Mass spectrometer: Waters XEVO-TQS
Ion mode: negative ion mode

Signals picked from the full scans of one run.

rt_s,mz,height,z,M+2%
164,221.316,9.5e5,-,-
164,375.085,8.0e5,-,-
167,233.096,4.3e6,-,-
167,114.656,3.1e6,-,-
167,123.555,2.8e6,-,-
167,114.464,2.6e6,-,-
167,203.006,2.4e6,-,-
167,214.786,2.0e6,-,-
167,223.685,1.9e6,-,-
167,202.814,1.7e6,-,-
167,375.021,1.5e6,-,-
167,203.774,1.4e6,-,-
167,156.655,1.3e6,-,-
167,156.975,1.2e6,-,-
167,236.489,1.2e6,-,-
167,231.879,1.1e6,-,-
167,136.616,1.0e6,-,-
167,212.545,1.0e6,-,-
167,238.793,9.3e5,-,-
170,125.732,3.0e6,-,-
170,125.796,2.6e6,-,-
170,115.296,2.1e6,-,-
170,223.813,1.4e6,-,-
170,178.998,1.3e6,-,-
170,120.802,1.1e6,-,-
172,123.811,3.3e6,-,-
172,133.030,2.2e6,-,-
172,203.070,2.2e6,-,-
172,202.942,1.8e6,-,-
172,157.103,1.6e6,-,-
172,136.936,1.3e6,-,-
172,223.493,1.1e6,-,-
172,156.911,1.1e6,-,-
175,233.288,4.0e6,-,-
175,135.079,3.9e6,-,-
175,135.015,3.9e6,-,-
175,134.567,3.0e6,-,-
175,298.970,3.0e6,-,-
175,201.150,2.9e6,-,-
175,201.278,2.8e6,-,-
175,133.094,2.7e6,-,-
175,132.710,2.6e6,-,-
175,164.850,2.4e6,-,-
175,200.637,2.3e6,-,-
175,298.650,2.1e6,-,-
175,221.636,2.1e6,-,-
175,218.179,2.1e6,-,-
175,203.262,2.0e6,-,-
175,132.838,2.0e6,-,-
175,218.243,1.7e6,-,-
175,219.267,1.2e6,-,-
175,128.165,1.0e6,-,-
175,136.552,1.0e6,-,-
175,248.716,1.0e6,-,-
178,232.647,4.4e6,-,-
178,134.823,4.1e6,-,-
178,200.958,3.8e6,-,-
178,201.086,3.8e6,-,-
178,132.902,3.8e6,-,-
178,200.894,3.5e6,-,-
178,299.226,3.3e6,-,-
178,299.162,3.3e6,-,-
178,234.632,3.3e6,-,-
178,299.098,3.2e6,-,-
178,132.646,3.2e6,-,-
178,200.765,3.2e6,-,-
178,132.966,3.1e6,-,-
178,134.695,2.9e6,-,-
178,298.522,2.9e6,-,-
178,299.034,2.8e6,-,-
178,134.503,2.7e6,-,-
178,232.519,2.7e6,-,-
178,134.631,2.6e6,-,-
178,134.759,2.6e6,-,-
178,136.744,2.4e6,-,-
178,201.342,2.4e6,-,-
178,135.143,2.3e6,-,-
178,380.975,2.2e6,-,-
178,132.774,2.1e6,-,-
178,298.458,2.1e6,-,-
178,217.987,2.1e6,-,-
178,217.731,2.0e6,-,-
178,132.582,1.8e6,-,-
178,200.573,1.8e6,-,-
178,133.158,1.8e6,-,-
178,299.290,1.6e6,-,-
178,132.518,1.4e6,-,-
178,136.808,1.3e6,-,-
178,202.110,1.1e6,-,-
178,201.662,1.1e6,-,-
178,137.064,1.0e6,-,-
178,201.406,9.9e5,-,-
178,144.106,9.8e5,-,-
178,220.996,9.8e5,-,-
178,179.062,6.7e5,-,-
178,126.820,6.7e5,-,-
180,200.829,3.8e6,-,-
180,232.455,3.7e6,-,-
180,234.696,3.5e6,-,-
180,200.701,2.7e6,-,-
180,137.000,2.4e6,-,-
180,237.065,2.4e6,-,-
180,235.336,2.0e6,-,-
180,237.257,2.0e6,-,-
180,156.783,1.5e6,-,-
180,217.539,1.5e6,-,-
180,219.075,1.4e6,-,-
180,174.901,1.2e6,-,-
180,237.321,1.2e6,-,-
180,219.011,1.1e6,-,-
180,374.829,1.1e6,-,-
183,140.457,4.2e6,-,-
183,298.586,4.2e6,-,-
183,298.778,3.8e6,-,-
183,201.022,3.6e6,-,-
183,147.051,3.5e6,-,-
183,147.115,3.3e6,-,-
183,146.859,3.3e6,-,-
183,147.179,3.1e6,-,-
183,298.714,2.5e6,-,-
183,283.414,2.3e6,-,-
183,141.930,2.1e6,-,-
183,142.122,1.5e6,-,-
183,146.731,1.5e6,-,-
183,135.975,1.4e6,-,-
183,135.911,1.0e6,-,-
183,201.726,9.3e5,-,-
183,159.152,8.7e5,-,-
186,298.842,3.2e6,-,-
186,200.509,1.6e6,-,-
186,282.710,1.4e6,-,-
186,236.425,1.3e6,-,-
186,179.126,1.2e6,-,-
186,374.637,1.2e6,-,-
186,218.947,1.1e6,-,-
186,254.670,1.0e6,-,-
188,117.153,3.0e6,-,-
188,168.691,8.8e5,-,-
191,166.898,1.1e6,-,-
191,283.670,9.4e5,-,-
191,249.036,8.2e5,-,-
193,120.738,4.1e6,-,-
193,120.994,3.9e6,-,-
193,121.314,3.7e6,-,-
193,120.930,3.6e6,-,-
193,164.465,2.9e6,-,-
193,165.426,2.1e6,-,-
193,164.401,1.3e6,-,-
193,143.786,1.3e6,-,-
193,248.972,1.3e6,-,-
193,248.908,1.1e6,-,-
193,179.254,6.7e5,-,-
196,248.844,1.5e6,-,-
196,59.979,8.9e5,-,-
199,118.689,1.0e6,-,-
199,168.755,9.7e5,-,-
199,203.390,6.0e5,-,-
201,254.798,1.4e6,-,-
201,202.942,1.3e6,-,-
201,249.100,1.0e6,-,-
201,173.364,9.9e5,-,-
204,168.947,1.2e6,-,-
204,136.168,1.1e6,-,-
204,125.924,1.1e6,-,-
204,179.062,1.1e6,-,-
204,157.039,1.0e6,-,-
207,117.153,2.8e6,-,-
207,158.960,1.5e6,-,-
207,174.773,1.4e6,-,-
207,158.896,1.3e6,-,-
207,118.881,1.1e6,-,-
207,166.258,8.7e5,-,-
207,313.950,5.6e5,-,-
209,154.670,1.7e6,-,-
209,255.502,1.6e6,-,-
209,119.009,1.5e6,-,-
209,203.902,1.2e6,-,-
209,172.404,6.9e5,-,-
212,116.961,2.6e6,-,-
212,282.838,2.0e6,-,-
212,119.073,1.5e6,-,-
212,159.088,1.3e6,-,-
212,59.914,8.3e5,-,-
215,255.374,3.0e6,-,-
215,239.882,1.5e6,-,-
215,160.880,1.4e6,-,-
215,117.281,1.0e6,-,-
215,254.670,8.7e5,-,-
217,283.542,1.5e6,-,-
217,136.232,1.0e6,-,-
220,197.116,2.4e6,-,-
220,159.216,1.3e6,-,-
220,196.604,1.1e6,-,-
220,283.606,9.6e5,-,-
222,173.236,2.1e6,-,-
222,155.246,1.4e6,-,-
222,345.766,1.2e6,-,-
222,345.830,1.1e6,-,-
225,201.342,1.6e6,-,-
225,202.750,1.5e6,-,-
